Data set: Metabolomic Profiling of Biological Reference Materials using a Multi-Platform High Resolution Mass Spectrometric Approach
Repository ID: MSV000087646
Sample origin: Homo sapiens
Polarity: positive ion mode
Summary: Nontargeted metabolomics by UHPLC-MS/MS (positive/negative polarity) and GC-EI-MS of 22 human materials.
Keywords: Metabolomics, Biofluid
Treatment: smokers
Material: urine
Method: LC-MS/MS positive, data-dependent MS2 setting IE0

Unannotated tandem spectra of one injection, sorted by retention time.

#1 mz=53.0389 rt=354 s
53.0389:100 51.0233:8 50.0155:2

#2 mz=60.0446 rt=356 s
60.0446:100 54.0059:1

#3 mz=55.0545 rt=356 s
55.0545:100 53.0389:37 53.0025:18 51.0232:2

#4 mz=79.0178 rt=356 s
56.9651:100 76.5151:23 67.5100:19 53.0390:14 53.0025:10 58.5047:5 55.0181:4

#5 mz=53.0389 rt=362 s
53.0389:100 51.0233:9 50.0154:2

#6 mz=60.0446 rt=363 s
60.0447:100 54.0058:1 50.9549:1

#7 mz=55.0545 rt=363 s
55.0546:100 53.0389:40 53.0026:16

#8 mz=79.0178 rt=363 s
56.9651:100 67.5100:20 76.5151:19 53.0026:9 53.0389:7 61.0399:5

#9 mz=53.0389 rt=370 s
53.0389:100 51.0233:9 50.0155:3

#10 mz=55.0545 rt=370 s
55.0545:100 53.0389:36 53.0026:16

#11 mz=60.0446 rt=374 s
60.0447:100 60.0528:73 60.0810:60 59.9906:1

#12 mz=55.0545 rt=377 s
55.0545:100 53.0389:36 53.0025:14

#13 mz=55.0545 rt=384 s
55.0546:100 53.0389:40 53.0026:18 51.0233:2

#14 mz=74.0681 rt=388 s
56.0579:100 74.0680:27 57.0450:5

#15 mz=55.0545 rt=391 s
55.0545:100 53.0389:37 53.0025:17

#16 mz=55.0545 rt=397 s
55.0545:100 53.0389:35 53.0026:17 51.0233:2

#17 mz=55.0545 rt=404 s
55.0545:100 53.0389:36 53.0025:15

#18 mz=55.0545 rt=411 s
55.0545:100 53.0389:39 53.0025:16 51.0232:2

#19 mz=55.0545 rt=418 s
55.0546:100 53.0389:37 53.0026:17

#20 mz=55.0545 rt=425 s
55.0545:100 53.0389:38 53.0025:20 51.0232:2

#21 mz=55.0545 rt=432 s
55.0545:100 53.0389:37 53.0025:15

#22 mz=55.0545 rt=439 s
55.0545:100 53.0389:36 53.0026:18 51.0234:2

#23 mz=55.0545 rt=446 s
55.0546:100 53.0389:37 53.0026:20 51.0233:2

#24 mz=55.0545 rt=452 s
55.0545:100 53.0389:36 53.0026:15

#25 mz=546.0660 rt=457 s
377.0288:100 244.0130:65 395.0384:41 307.0596:35 226.0022:29 200.0233:19 182.0122:14 333.0387:14 92.0807:8 458.3016:6 437.0830:6 393.8750:5 375.8627:5 97.0795:5 141.9258:5 55.9902:4

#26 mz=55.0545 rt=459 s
55.0545:100 53.0389:36 53.0025:17 51.0233:2

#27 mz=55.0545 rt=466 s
55.0546:100 53.0389:39 53.0026:15 51.0233:2

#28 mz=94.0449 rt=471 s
71.0291:100 80.0343:61 53.0389:16 94.0414:5 92.0575:4

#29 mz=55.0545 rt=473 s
55.0546:100 53.0389:39 53.0025:19

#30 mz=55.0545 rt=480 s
55.0546:100 53.0389:35 53.0025:14 51.0233:2
